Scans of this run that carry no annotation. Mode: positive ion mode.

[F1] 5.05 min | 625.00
91.055;21,
109.067;20,
112.112;100,
115.055;25,
120.081;18,
123.081;48,
128.063;23,
135.082;19,
177.097;27,
261.111;22,
293.214;21,
295.153;22,
487.312;19,
553.318;18

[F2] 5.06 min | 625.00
91.054;20,
105.071;17,
109.066;17,
112.112;100,
115.055;22,
119.086;18,
120.082;19,
123.081;43,
128.064;21,
149.024;18,
177.096;27,
261.111;18,
293.214;18,
295.152;19

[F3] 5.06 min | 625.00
91.055;20,
109.067;17,
112.113;100,
115.055;21,
119.085;17,
120.082;18,
123.082;44,
128.063;20,
135.082;20,
177.096;24,
212.131;18,
261.111;18,
295.153;17,
597.346;17

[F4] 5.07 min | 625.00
91.055;20,
105.070;17,
109.067;19,
112.112;100,
115.055;20,
119.086;18,
120.081;17,
123.081;40,
128.063;20,
135.082;18,
177.096;22,
261.111;19,
365.194;16,
597.346;18

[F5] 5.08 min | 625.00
91.055;19,
105.070;16,
109.067;18,
112.112;100,
115.055;19,
119.086;16,
121.099;17,
123.081;39,
128.064;21,
135.082;18,
177.095;22,
261.111;17,
365.194;16,
597.347;17

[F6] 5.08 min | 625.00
91.054;19,
105.070;16,
109.067;18,
112.112;100,
115.055;21,
119.086;16,
123.081;38,
128.063;20,
135.082;19,
177.096;18,
212.130;15,
346.258;20,
365.193;15,
597.347;18

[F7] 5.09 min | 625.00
91.054;21,
105.070;16,
109.066;17,
112.112;100,
115.055;20,
119.085;16,
123.082;41,
128.064;19,
135.082;18,
177.096;18,
346.258;22,
395.205;16,
563.377;16,
597.345;18

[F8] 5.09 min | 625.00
91.055;23,
105.070;18,
109.066;18,
112.112;100,
115.055;21,
123.081;41,
128.063;19,
134.097;17,
135.082;21,
177.096;21,
346.256;21,
563.376;21,
597.347;21,
611.328;17

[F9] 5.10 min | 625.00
91.055;21,
105.070;17,
112.113;100,
115.055;21,
123.081;48,
128.063;20,
134.098;20,
135.082;21,
177.096;19,
346.257;19,
395.205;17,
563.377;21,
597.345;27,
611.324;22

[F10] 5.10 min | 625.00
91.054;18,
109.067;16,
112.112;100,
115.055;20,
119.086;16,
123.081;59,
128.063;18,
134.097;21,
135.082;19,
177.095;18,
382.259;19,
563.377;17,
597.346;34,
611.325;21

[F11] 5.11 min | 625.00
91.055;17,
112.112;100,
115.055;18,
123.081;70,
128.063;15,
134.097;18,
135.081;16,
156.079;20,
177.096;16,
310.237;26,
382.258;19,
563.377;15,
597.346;43,
611.325;18

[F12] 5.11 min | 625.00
91.055;13,
105.070;13,
110.071;13,
112.113;100,
115.055;13,
123.081;77,
128.063;15,
134.097;14,
156.078;32,
181.124;13,
310.239;33,
376.163;15,
597.346;46,
598.350;13

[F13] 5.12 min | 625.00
91.055;12,
110.071;20,
112.112;100,
115.055;12,
123.081;81,
128.064;12,
150.128;13,
156.077;51,
181.123;16,
310.238;40,
376.162;27,
563.379;14,
597.346;57,
598.350;15

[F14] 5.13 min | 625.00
91.054;12,
110.071;29,
112.112;100,
120.081;12,
123.081;83,
156.077;74,
181.123;16,
292.227;12,
310.238;41,
376.162;42,
521.216;12,
563.378;15,
597.346;61,
598.348;16

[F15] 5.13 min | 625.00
110.071;39,
112.112;100,
120.082;15,
123.081;83,
146.061;14,
156.077;100,
181.123;14,
275.127;15,
310.238;39,
376.162;57,
521.216;15,
563.376;16,
597.345;58,
598.349;16

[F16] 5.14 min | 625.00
91.055;15,
110.071;38,
112.112;95,
120.082;18,
123.081;72,
146.061;17,
156.077;100,
275.126;18,
310.238;29,
327.135;15,
376.162;58,
559.312;16,
563.376;16,
597.346;49

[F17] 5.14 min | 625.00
110.071;34,
112.112;100,
120.081;25,
123.081;68,
146.061;24,
156.078;85,
275.126;27,
327.135;23,
346.258;25,
376.162;48,
428.231;24,
559.313;31,
566.287;21,
597.345;41

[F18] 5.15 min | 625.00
110.071;22,
112.112;100,
120.082;24,
123.081;57,
128.063;20,
129.067;22,
146.061;27,
156.077;55,
275.126;35,
346.258;41,
376.162;29,
428.231;25,
559.313;37,
597.345;35

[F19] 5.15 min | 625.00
91.055;19,
112.112;100,
115.055;19,
120.081;19,
123.081;49,
128.063;19,
129.068;19,
135.081;18,
146.061;22,
156.078;30,
275.127;38,
346.258;63,
559.313;35,
597.346;42

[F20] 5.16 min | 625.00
91.054;20,
109.067;18,
112.112;100,
115.055;18,
123.081;47,
128.063;18,
160.133;20,
177.098;18,
184.074;22,
275.125;31,
298.215;19,
346.258;98,
559.312;22,
597.345;50

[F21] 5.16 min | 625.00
112.112;77,
115.055;17,
123.081;35,
128.064;15,
155.106;16,
160.132;19,
184.074;17,
211.134;19,
275.126;23,
293.213;15,
298.216;19,
346.259;100,
347.261;19,
597.345;52

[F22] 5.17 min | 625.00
112.112;68,
123.081;30,
155.106;15,
160.133;22,
177.096;14,
211.134;18,
266.248;14,
275.127;15,
293.214;14,
298.217;20,
346.258;100,
347.261;19,
597.345;54,
598.347;15

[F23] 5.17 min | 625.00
112.112;71,
123.081;35,
128.063;15,
160.133;21,
211.136;19,
248.238;18,
266.249;24,
293.215;16,
298.216;22,
346.259;100,
347.261;19,
597.346;65,
598.349;19,
611.326;15

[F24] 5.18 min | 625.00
91.055;21,
112.112;98,
115.055;22,
123.081;52,
128.064;22,
177.096;22,
211.137;24,
248.238;29,
266.248;36,
293.216;22,
298.216;26,
346.259;100,
597.346;75,
598.348;22

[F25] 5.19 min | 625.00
91.054;19,
112.112;100,
115.055;21,
123.081;56,
128.063;20,
177.096;25,
193.132;24,
211.137;20,
248.238;29,
266.248;35,
293.217;24,
298.216;22,
346.258;65,
597.346;51

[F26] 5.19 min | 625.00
112.112;100,
115.055;22,
121.098;20,
123.081;53,
128.063;21,
177.097;26,
193.131;26,
226.158;20,
248.238;21,
266.248;24,
293.219;23,
298.216;20,
346.258;33,
597.346;29

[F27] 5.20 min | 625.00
91.055;20,
109.066;20,
112.112;100,
115.055;24,
123.081;58,
128.063;22,
135.082;22,
177.096;27,
193.131;27,
226.158;22,
267.157;20,
277.143;20,
293.219;20,
331.210;20

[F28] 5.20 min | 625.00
91.054;21,
109.068;21,
112.112;100,
115.055;22,
119.086;20,
121.097;22,
123.081;54,
128.064;23,
135.083;26,
177.097;25,
193.131;21,
226.159;21,
267.158;20,
277.142;22

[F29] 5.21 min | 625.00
91.055;21,
105.070;20,
109.067;21,
112.112;100,
115.054;24,
119.085;19,
123.081;51,
128.062;23,
135.081;22,
175.115;17,
177.096;23,
226.158;19,
277.142;21,
331.208;25

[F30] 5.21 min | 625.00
91.054;21,
109.066;20,
112.112;100,
115.055;26,
121.099;24,
123.081;54,
128.063;23,
135.081;26,
177.095;23,
226.158;20,
277.143;22,
292.227;25,
298.216;20,
331.210;31

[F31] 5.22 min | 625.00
91.055;21,
112.112;100,
115.055;23,
120.082;22,
123.081;50,
128.063;23,
135.081;25,
177.096;24,
226.158;22,
292.227;40,
298.218;24,
310.238;30,
331.210;41,
487.313;23

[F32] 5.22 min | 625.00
91.055;22,
105.070;20,
112.112;100,
115.054;24,
119.086;20,
120.081;27,
123.081;50,
128.064;24,
135.082;28,
177.096;24,
292.227;49,
298.216;27,
310.238;40,
331.209;48

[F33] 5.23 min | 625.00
91.054;23,
109.066;21,
112.112;100,
115.055;26,
120.082;26,
123.081;48,
128.063;26,
135.082;31,
177.095;22,
292.227;40,
298.216;28,
310.237;34,
331.209;52,
450.245;22

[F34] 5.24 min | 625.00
91.055;24,
112.113;100,
115.055;24,
120.081;26,
123.082;50,
128.063;26,
135.082;35,
177.102;23,
292.228;29,
298.216;34,
331.209;49,
397.211;30,
450.244;24,
542.263;29

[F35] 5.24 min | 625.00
91.054;23,
105.070;20,
112.112;100,
115.054;22,
120.081;21,
123.081;55,
128.063;29,
135.082;35,
177.097;32,
298.216;36,
331.209;49,
397.209;46,
450.243;33,
542.262;47

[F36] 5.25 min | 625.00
91.054;23,
105.070;21,
112.112;100,
115.054;25,
123.081;51,
128.063;29,
133.098;23,
135.082;35,
177.100;51,
298.217;39,
331.210;59,
397.209;56,
450.243;35,
542.262;59

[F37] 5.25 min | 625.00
91.055;23,
112.112;100,
115.054;23,
123.081;51,
128.063;29,
135.082;44,
177.099;52,
240.175;23,
298.217;35,
308.222;27,
331.210;81,
397.210;46,
450.243;29,
542.262;49

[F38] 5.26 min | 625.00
91.055;22,
112.112;91,
115.055;25,
123.081;54,
128.063;26,
135.081;45,
136.078;21,
177.098;45,
290.212;62,
298.216;23,
308.222;92,
331.210;100,
397.209;31,
542.263;31

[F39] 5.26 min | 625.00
112.112;39,
115.055;11,
123.081;22,
128.063;10,
135.081;20,
136.077;11,
177.098;15,
290.212;64,
291.215;13,
308.223;100,
309.226;18,
331.210;50,
332.214;9,
351.179;10

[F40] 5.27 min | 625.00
112.112;20,
123.080;12,
128.063;6,
135.081;8,
136.077;7,
177.096;6,
179.130;6,
262.217;10,
290.212;65,
291.214;12,
308.222;100,
309.226;19,
331.210;28,
351.179;6

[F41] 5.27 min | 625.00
112.112;15,
115.054;4,
123.079;10,
135.081;5,
136.077;7,
177.096;4,
179.131;5,
262.217;10,
290.212;68,
291.215;13,
308.223;100,
309.226;19,
331.209;22,
351.179;4

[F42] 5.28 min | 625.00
112.112;15,
115.056;4,
123.079;9,
136.076;7,
177.097;4,
179.130;6,
262.217;9,
290.212;66,
291.215;13,
308.223;100,
309.226;19,
331.210;24,
332.214;4,
351.179;4

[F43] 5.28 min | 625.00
112.112;21,
115.055;6,
123.080;12,
136.077;7,
177.097;5,
179.130;6,
262.217;10,
263.127;5,
290.212;69,
291.214;13,
308.223;100,
309.225;18,
331.209;38,
332.213;7

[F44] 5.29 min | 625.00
91.055;9,
112.112;36,
115.055;10,
123.081;19,
135.081;9,
136.077;9,
262.217;11,
263.126;11,
290.212;66,
291.214;13,
308.222;100,
309.226;19,
331.209;80,
332.213;13

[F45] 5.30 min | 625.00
109.066;8,
112.112;41,
115.055;11,
123.081;20,
128.064;10,
135.081;8,
148.114;10,
177.095;9,
263.126;14,
290.212;35,
308.223;53,
309.226;10,
331.210;100,
332.214;16

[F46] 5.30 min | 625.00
91.054;9,
109.067;8,
112.112;38,
115.055;10,
123.081;19,
128.064;10,
135.082;9,
263.126;16,
290.212;14,
292.227;13,
308.222;19,
321.169;9,
331.209;100,
332.213;17

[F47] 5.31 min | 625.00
91.055;9,
109.067;9,
112.112;42,
115.055;12,
119.086;8,
123.081;19,
128.063;10,
135.083;10,
263.127;19,
292.228;24,
307.152;8,
310.238;15,
331.209;100,
332.213;16

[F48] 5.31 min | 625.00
91.054;9,
109.066;8,
112.112;44,
115.055;12,
123.081;19,
128.063;11,
135.081;9,
184.073;11,
263.127;20,
292.228;32,
307.153;9,
310.238;21,
331.210;100,
332.214;18

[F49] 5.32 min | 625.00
91.054;9,
112.112;45,
115.055;11,
119.086;10,
123.081;21,
128.063;11,
135.081;10,
184.074;14,
263.126;18,
292.227;22,
310.238;16,
319.238;12,
331.209;100,
332.213;17

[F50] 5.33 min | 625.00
91.054;10,
109.067;10,
112.112;46,
115.055;12,
123.081;21,
128.064;10,
135.082;11,
184.074;11,
263.127;17,
292.227;11,
319.239;11,
331.209;100,
332.214;17,
472.257;11

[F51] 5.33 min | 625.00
91.055;10,
109.067;10,
112.112;47,
115.055;13,
119.085;9,
121.100;9,
123.081;22,
128.064;11,
135.082;11,
263.127;20,
319.239;10,
331.209;100,
332.214;18,
472.257;17

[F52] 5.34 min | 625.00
91.055;13,
105.070;11,
109.067;13,
112.112;59,
115.055;14,
119.085;13,
123.081;27,
128.064;14,
135.082;14,
177.097;15,
263.126;22,
331.209;100,
332.213;17,
472.257;27

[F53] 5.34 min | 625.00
91.054;17,
105.034;16,
109.067;17,
112.112;80,
115.055;23,
119.086;17,
123.081;35,
128.064;21,
135.081;21,
263.126;32,
294.243;16,
331.209;100,
332.213;19,
472.257;35

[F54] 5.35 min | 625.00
91.054;24,
105.034;21,
109.066;22,
112.112;100,
115.055;29,
119.086;22,
123.081;46,
128.064;25,
135.081;25,
174.128;26,
263.127;38,
294.243;28,
331.209;99,
472.257;35

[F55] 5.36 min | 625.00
91.054;22,
109.066;20,
112.112;100,
115.056;29,
119.086;21,
121.100;19,
123.081;45,
128.063;22,
135.081;23,
174.128;38,
177.095;20,
263.127;29,
294.243;28,
331.210;81

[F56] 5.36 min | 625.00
91.055;25,
105.070;22,
109.066;22,
112.112;100,
115.054;29,
120.081;23,
121.099;22,
123.081;53,
128.064;28,
135.081;24,
174.128;53,
263.127;28,
294.242;27,
331.209;75

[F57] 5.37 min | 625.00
91.054;25,
105.070;20,
109.066;20,
112.112;100,
115.054;25,
120.082;22,
123.081;51,
128.064;29,
135.081;24,
174.128;65,
177.094;20,
256.205;26,
263.127;21,
331.209;54

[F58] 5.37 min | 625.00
91.054;22,
105.070;21,
109.066;21,
112.112;100,
115.054;24,
123.081;45,
128.064;27,
133.100;19,
135.081;23,
174.127;65,
206.118;20,
256.205;25,
331.209;38,
365.194;21

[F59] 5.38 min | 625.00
91.054;23,
105.070;21,
109.066;20,
112.112;100,
115.055;25,
119.085;21,
121.100;19,
123.081;47,
128.064;25,
135.082;22,
174.128;80,
206.118;22,
256.205;30,
331.209;27

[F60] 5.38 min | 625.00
91.055;24,
109.066;20,
112.112;98,
115.055;28,
119.085;21,
121.100;20,
123.081;48,
128.063;24,
135.081;20,
174.128;100,
175.126;20,
256.206;35,
331.208;20,
365.193;20

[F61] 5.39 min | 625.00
91.055;19,
105.070;16,
109.067;18,
112.112;81,
115.055;23,
119.086;19,
121.100;17,
123.081;39,
128.064;21,
133.101;17,
135.081;16,
174.128;100,
256.206;40,
365.194;17

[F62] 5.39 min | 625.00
91.055;18,
105.071;17,
109.066;14,
112.112;75,
115.054;21,
119.086;18,
123.081;36,
128.063;16,
135.080;14,
174.128;100,
256.207;39,
292.227;14,
309.167;18,
365.193;16

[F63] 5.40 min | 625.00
91.055;23,
105.070;18,
109.067;21,
112.112;93,
115.055;25,
119.085;21,
123.081;46,
128.063;22,
174.128;100,
247.217;19,
256.206;39,
292.228;19,
309.168;23,
365.193;20

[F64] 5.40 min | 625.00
83.060;23,
91.054;25,
112.112;100,
115.055;29,
119.085;26,
121.099;21,
123.081;54,
128.062;25,
165.138;29,
174.127;73,
247.217;46,
256.206;27,
309.168;25,
365.192;24

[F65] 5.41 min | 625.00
83.060;28,
91.054;24,
109.066;22,
112.112;100,
115.055;28,
119.086;22,
123.081;52,
135.081;21,
165.138;39,
174.128;38,
177.096;22,
247.217;70,
321.170;22,
365.194;22

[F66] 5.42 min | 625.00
83.060;42,
91.055;25,
109.066;21,
112.112;100,
115.055;28,
119.085;21,
123.081;50,
128.063;24,
135.082;22,
165.138;49,
174.127;21,
247.217;88,
365.194;21,
494.270;27

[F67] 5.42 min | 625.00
83.060;45,
91.054;20,
109.067;19,
112.112;83,
115.054;21,
123.081;43,
128.063;22,
135.082;19,
165.138;54,
166.086;18,
177.095;19,
247.217;100,
248.219;19,
494.271;35

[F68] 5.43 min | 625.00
83.060;41,
91.055;15,
109.066;16,
112.112;69,
115.054;16,
123.081;38,
128.063;15,
148.076;15,
165.138;53,
166.086;22,
247.217;100,
248.221;17,
494.271;39,
494.773;15

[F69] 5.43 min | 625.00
83.060;44,
91.054;13,
112.112;55,
115.054;16,
123.081;32,
128.063;13,
135.081;13,
148.076;14,
165.139;53,
166.086;21,
247.217;100,
248.219;17,
494.269;32,
494.771;12

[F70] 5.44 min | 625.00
83.061;45,
105.034;11,
112.112;51,
115.054;12,
123.081;30,
128.063;12,
148.076;12,
165.138;54,
166.087;17,
174.092;12,
247.217;100,
248.220;19,
365.195;12,
494.270;23

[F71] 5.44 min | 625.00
83.061;40,
91.055;13,
105.035;16,
112.112;54,
115.054;13,
123.081;32,
128.063;13,
165.138;52,
166.086;14,
221.117;11,
247.217;100,
248.220;17,
365.193;11,
494.270;16

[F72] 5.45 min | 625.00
83.061;42,
91.054;16,
105.034;21,
109.066;17,
112.112;71,
115.055;19,
123.081;42,
128.063;18,
165.138;52,
247.218;100,
248.221;16,
274.217;19,
292.227;30,
305.223;17

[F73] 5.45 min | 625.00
83.060;35,
91.054;22,
105.034;20,
105.070;20,
112.112;100,
115.055;24,
123.081;55,
128.063;23,
165.138;40,
247.217;76,
274.216;36,
292.227;64,
305.222;29,
365.194;20

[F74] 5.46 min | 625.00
91.054;23,
109.066;23,
112.112;100,
115.055;27,
123.081;59,
128.063;25,
165.138;21,
247.217;42,
274.217;39,
292.227;68,
293.225;23,
305.222;31,
344.257;27,
375.237;23

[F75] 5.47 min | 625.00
91.054;21,
105.070;20,
109.066;22,
112.113;100,
115.055;26,
121.099;21,
123.081;53,
128.063;20,
135.082;22,
247.218;21,
274.216;26,
292.227;47,
305.223;21,
344.258;28

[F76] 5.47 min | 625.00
91.054;23,
105.070;18,
109.066;23,
112.112;100,
115.054;26,
119.086;21,
123.081;50,
128.063;23,
135.082;21,
221.116;17,
292.227;22,
344.257;35,
365.194;17,
375.236;23

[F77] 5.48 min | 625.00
91.054;21,
105.071;21,
109.066;20,
112.112;100,
115.054;23,
119.086;18,
123.081;50,
128.063;21,
135.081;21,
309.168;20,
323.183;18,
344.258;39,
365.193;18,
375.235;23

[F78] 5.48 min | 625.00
91.055;25,
105.070;19,
109.066;20,
112.112;100,
115.055;22,
119.086;20,
121.100;19,
123.081;46,
128.064;23,
135.081;19,
309.168;21,
323.185;22,
344.259;33,
375.236;24

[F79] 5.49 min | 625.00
91.054;21,
105.070;20,
109.065;20,
112.112;100,
115.055;23,
119.086;22,
123.081;48,
128.064;24,
133.101;17,
135.082;23,
309.168;23,
323.184;28,
344.258;28,
375.235;21

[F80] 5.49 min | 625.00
91.055;22,
105.071;22,
107.085;18,
112.112;100,
115.055;27,
119.086;21,
121.100;21,
123.081;46,
128.063;24,
135.081;20,
323.184;33,
365.194;19,
375.236;23,
516.284;22

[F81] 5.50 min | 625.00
91.054;23,
105.070;21,
109.065;19,
112.112;100,
115.055;26,
119.085;20,
123.081;46,
128.063;21,
135.081;21,
175.114;19,
323.184;30,
335.184;19,
375.235;21,
516.285;27

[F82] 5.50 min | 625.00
91.055;24,
105.070;21,
112.112;100,
115.055;28,
119.085;20,
123.081;48,
128.063;24,
133.100;19,
135.082;23,
177.097;21,
323.183;25,
365.194;21,
375.236;21,
516.284;34

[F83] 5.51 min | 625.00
91.055;24,
105.070;20,
109.066;19,
112.112;100,
115.055;24,
123.081;46,
128.064;24,
133.099;19,
135.082;22,
177.095;19,
203.082;25,
323.182;19,
365.193;21,
516.283;44

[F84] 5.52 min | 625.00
91.055;24,
105.070;20,
112.112;100,
115.055;28,
119.086;20,
121.100;20,
123.082;47,
128.063;25,
135.080;20,
203.083;29,
351.178;20,
365.193;22,
516.283;53,
516.784;20

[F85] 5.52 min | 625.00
91.054;24,
105.070;22,
112.112;100,
115.055;29,
119.086;22,
121.100;21,
123.082;49,
128.063;24,
135.082;25,
203.082;25,
271.061;20,
351.179;21,
516.282;48,
516.785;20

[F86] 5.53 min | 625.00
91.054;23,
105.034;19,
112.112;100,
115.055;26,
119.086;20,
121.100;20,
123.082;49,
128.063;23,
135.082;24,
177.097;23,
277.142;22,
351.179;23,
365.194;19,
516.283;33

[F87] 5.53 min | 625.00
91.055;26,
105.034;30,
109.066;20,
112.112;100,
115.055;23,
123.082;58,
128.063;22,
135.082;24,
177.096;28,
273.141;22,
305.258;21,
321.254;40,
351.179;22,
413.121;26

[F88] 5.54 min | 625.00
91.055;24,
105.034;41,
112.112;100,
115.055;25,
123.083;60,
128.063;23,
135.081;24,
177.097;24,
273.140;31,
277.144;25,
305.259;28,
321.254;59,
413.121;40,
574.302;23

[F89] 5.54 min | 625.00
105.034;58,
112.112;100,
115.055;27,
123.083;64,
128.063;24,
135.081;25,
177.096;24,
273.140;37,
277.142;28,
303.243;24,
305.259;40,
321.254;63,
413.121;56,
574.302;24

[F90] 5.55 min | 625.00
91.054;23,
105.034;75,
112.112;100,
115.055;27,
119.085;21,
123.083;65,
128.063;25,
135.081;22,
177.096;21,
273.139;37,
277.142;27,
305.259;47,
321.253;44,
413.120;81

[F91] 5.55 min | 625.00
77.039;22,
91.054;22,
105.034;83,
105.070;21,
112.112;100,
115.055;26,
119.086;21,
123.083;64,
128.062;24,
135.081;22,
273.140;26,
305.258;43,
321.254;26,
413.121;89

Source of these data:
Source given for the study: cover crops
Run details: material: root exudate; setting: hydroponic; method: UPLC T3 column, positive mode, Q-TOF DIA
Project: CoverCrop RootExudates LCMS/MS DIA
